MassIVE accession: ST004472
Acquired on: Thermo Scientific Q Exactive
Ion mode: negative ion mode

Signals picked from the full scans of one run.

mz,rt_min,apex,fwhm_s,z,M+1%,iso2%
319.227,2.45,3.9e5,11,-,-,-
207.139,2.45,3.0e5,4,-,-,-
201.149,2.45,1.4e5,5,-,-,-
367.042,2.45,1.3e5,4,-,-,-
236.105,2.46,4.8e5,4,1,16,-
313.238,2.46,2.1e5,3,-,-,-
130.059,2.46,1.9e5,3,-,-,-
258.991,2.46,1.9e5,6,-,-,-
253.144,2.46,1.4e5,2,-,-,-
325.238,2.46,1.4e5,4,-,-,-
273.206,2.46,1.3e5,3,-,-,-
291.124,2.46,3.5e5,5,-,-,-
545.314,2.46,2.7e5,7,1,46,-
399.184,2.46,1.3e5,4,-,-,-
296.118,2.46,1.1e5,3,-,-,-
352.158,2.46,1.0e5,2,-,-,-
356.171,2.47,5.9e5,5,-,-,-
221.154,2.47,5.4e5,5,-,-,-
374.139,2.47,2.4e5,12,-,-,-
353.306,2.47,1.4e5,5,-,-,-
298.942,2.47,1.4e5,7,-,-,-
166.062,2.47,1.2e5,16,-,-,-
533.363,2.47,1.1e5,3,-,-,-
251.012,2.48,2.8e5,6,-,-,-
224.173,2.48,1.9e5,4,-,-,-
356.154,2.48,1.3e5,5,-,-,-
83.025,2.48,7.5e5,5,-,-,-
221.082,2.48,4.4e5,4,1,21,-
552.299,2.48,1.2e5,4,-,-,-
359.222,2.48,1.2e5,5,-,-,-
283.987,2.48,1.1e5,3,-,-,-
531.298,2.49,7.4e5,7,1,30,-
334.161,2.49,2.5e5,5,2,58,-
314.582,2.49,2.1e5,6,-,-,-
149.133,2.49,1.7e5,4,-,-,-
187.133,2.49,1.6e5,5,-,-,-
193.123,2.49,5.8e5,5,-,-,-
401.199,2.49,5.6e5,6,1,19,-
299.075,2.49,2.3e5,5,-,-,-
342.173,2.49,1.5e5,3,-,-,-
164.144,2.49,1.1e5,6,-,-,-
209.097,2.50,1.9e5,4,-,-,-
221.104,2.50,1.5e5,19,-,-,-
243.125,2.50,6.5e5,5,-,-,-
256.107,2.50,1.6e5,3,-,-,-
279.379,2.51,2.8e5,2,-,-,-
283.413,2.51,2.2e5,4,-,-,-
303.398,2.51,1.3e5,3,-,-,-
146.966,2.51,1.3e5,7,-,-,-
357.101,2.51,1.2e5,3,-,-,-
183.139,2.51,1.1e5,13,-,-,-
315.196,2.51,6.0e5,5,1,24,-
417.195,2.51,3.0e5,6,1,25,32
197.154,2.51,2.7e5,7,-,-,-
335.151,2.51,2.3e5,8,2,45,-
273.091,2.51,1.3e5,6,-,-,-
356.676,2.51,1.0e5,5,-,-,-
327.154,2.52,4.2e5,6,2,43,-
317.211,2.52,2.2e5,10,1,25,-
293.212,2.52,2.1e5,6,-,-,-
387.238,2.53,3.6e5,6,1,23,-
276.029,2.53,2.1e5,5,-,-,-
301.119,2.53,1.4e5,4,-,-,-
340.161,2.53,1.2e5,7,-,-,-
230.122,2.54,3.8e5,5,1,19,-
363.165,2.54,2.4e5,5,2,40,-
329.169,2.54,5.9e5,8,2,42,-
297.614,2.54,2.6e5,5,2,49,-
185.154,2.55,8.6e5,7,1,13,-
274.099,2.55,2.1e5,5,-,-,-
797.970,2.55,1.1e5,5,-,-,-
415.321,2.56,4.0e5,6,1,32,-
799.008,2.56,3.5e5,8,1,21,-
255.197,2.56,3.1e5,5,1,17,-
594.240,2.56,2.9e5,5,-,-,-
698.287,2.56,1.9e5,7,-,-,-
487.342,2.56,1.3e5,10,-,-,-
283.420,2.56,1.1e5,3,-,-,-
801.982,2.56,1.1e5,6,-,-,-
329.086,2.56,2.5e5,6,2,40,-
264.138,2.56,1.8e5,6,2,37,-
257.175,2.56,1.6e5,6,-,-,-
263.130,2.57,3.2e5,6,2,29,-
246.991,2.57,4.8e5,6,1,11,-
300.262,2.57,2.1e5,8,-,-,-
178.051,2.57,1.1e5,6,-,-,-
188.035,2.58,8.1e5,13,-,-,-
169.123,2.58,2.5e5,7,-,-,-
924.506,2.58,1.9e5,6,1,50,-
279.382,2.58,1.6e5,6,-,-,-
295.227,2.59,4.8e5,8,1,20,-
255.363,2.59,2.8e5,6,-,-,-
216.106,2.60,6.4e5,5,1,12,-
270.617,2.60,4.4e5,11,-,-,-
923.503,2.60,4.0e5,6,-,-,-
390.239,2.60,1.9e5,6,-,-,-
167.107,2.60,1.2e5,7,-,-,-
350.175,2.60,1.1e5,9,-,-,-
695.239,2.61,5.9e5,5,1,32,-
343.149,2.61,4.0e5,8,2,44,-
255.105,2.61,2.5e5,4,-,-,-
462.253,2.61,2.1e5,7,-,-,-
372.159,2.61,2.0e5,9,-,-,-
347.115,2.61,1.9e5,6,2,31,-
524.111,2.61,1.3e5,5,-,-,-
331.191,2.61,1.3e5,9,-,-,-
598.129,2.61,1.2e5,7,1,45,-
500.139,2.61,4.6e5,5,1,25,-
255.099,2.61,1.6e5,5,-,-,-
281.118,2.61,1.4e5,6,-,-,-
361.238,2.61,1.3e5,6,-,-,-
364.172,2.61,1.3e5,6,-,-,-
298.148,2.61,1.2e5,6,-,-,-
259.074,2.61,1.1e5,6,-,-,-
253.144,2.62,4.7e5,6,-,-,-
153.092,2.62,4.2e5,5,-,-,-
140.919,2.62,3.6e5,9,-,-,-
282.096,2.62,1.2e5,7,-,-,-
263.164,2.62,1.1e5,9,-,-,-
443.247,2.62,5.6e5,5,1,31,-
429.336,2.62,2.9e5,5,-,-,-
209.154,2.62,1.8e5,6,-,-,-
255.366,2.62,1.8e5,3,1,26,-
241.181,2.62,1.7e5,5,-,-,-
258.116,2.62,1.5e5,12,-,-,-
222.091,2.62,1.4e5,6,-,-,-
283.114,2.62,1.3e5,4,-,-,-
309.243,2.62,1.2e5,5,-,-,-
351.164,2.63,1.2e5,9,-,-,-
445.084,2.63,1.2e5,6,-,-,-
150.009,2.63,1.2e5,7,-,-,-
250.145,2.63,2.0e5,9,-,-,-
335.222,2.63,1.6e5,11,-,-,-
166.040,2.64,6.9e5,7,-,-,-
283.079,2.64,5.3e5,6,1,19,-
225.062,2.64,2.9e5,8,-,-,-
164.035,2.64,2.6e5,5,-,-,-
192.048,2.64,2.1e5,5,-,-,-
251.999,2.64,1.1e5,6,-,-,-
365.117,2.64,5.8e5,5,1,20,-
327.174,2.64,2.6e5,5,1,27,-
323.144,2.64,1.5e5,5,-,-,-
167.037,2.65,4.4e5,6,-,-,-
333.091,2.65,3.1e5,5,-,-,-
130.944,2.65,2.1e5,12,-,-,-
349.167,2.65,1.8e5,13,-,-,-
88.004,2.65,1.7e5,7,-,-,-
387.097,2.65,1.6e5,7,1,34,-
333.149,2.65,1.2e5,8,-,-,-
229.144,2.65,1.1e5,6,-,-,-
236.093,2.65,1.0e5,5,-,-,-
403.190,2.65,4.4e5,14,-,-,-
159.029,2.65,4.0e5,6,-,-,-
402.020,2.65,1.9e5,8,-,-,-
141.092,2.65,1.7e5,8,-,-,-
220.146,2.65,1.6e5,6,-,-,-
341.154,2.65,1.4e5,6,-,-,-
260.082,2.65,1.4e5,6,-,-,-
333.206,2.65,1.3e5,7,-,-,-
265.180,2.66,3.4e5,5,1,15,-
219.175,2.66,1.8e5,7,-,-,-
345.185,2.66,3.9e5,6,1,37,-
389.175,2.66,3.8e5,5,1,21,-
345.149,2.66,3.7e5,10,1,22,-
510.252,2.66,3.6e5,5,1,30,-
311.222,2.66,3.0e5,9,-,-,-
253.087,2.66,2.7e5,8,-,-,-
227.165,2.66,2.1e5,6,-,-,-
396.347,2.66,1.5e5,4,-,-,-
558.291,2.66,1.3e5,6,-,-,-
554.314,2.67,6.4e5,9,-,-,-
357.149,2.67,6.1e5,8,-,-,-
361.179,2.67,5.0e5,4,1,35,-
163.076,2.67,4.1e5,5,-,-,-
115.920,2.67,4.1e5,24,-,-,-
237.092,2.67,3.9e5,8,1,21,-
745.283,2.67,2.2e5,7,-,-,-
209.097,2.67,1.6e5,5,-,-,-
404.194,2.67,1.5e5,5,-,-,-
473.042,2.67,1.3e5,5,-,-,-
242.176,2.67,1.2e5,5,-,-,-
247.170,2.67,1.2e5,5,-,-,-
389.091,2.67,1.1e5,6,-,-,-
223.076,2.67,2.9e5,6,1,19,-
145.087,2.67,2.0e5,6,-,-,-
514.274,2.67,1.5e5,5,-,-,-
427.321,2.67,1.2e5,3,-,-,-
119.050,2.68,6.6e5,6,1,10,-
142.917,2.68,3.6e5,10,-,-,-
107.050,2.68,1.9e5,6,-,-,-
74.990,2.68,1.5e5,6,-,-,-
157.087,2.68,1.3e5,10,-,-,-
434.006,2.68,1.3e5,6,-,-,-
112.985,2.68,1.2e5,17,-,-,-
336.159,2.68,8.2e5,10,2,42,-
532.275,2.68,3.5e5,8,-,-,-
180.842,2.68,3.4e5,11,-,-,-
337.167,2.68,2.7e5,5,-,-,-
535.303,2.68,1.2e5,8,-,-,-
387.211,2.69,2.7e5,5,-,-,-
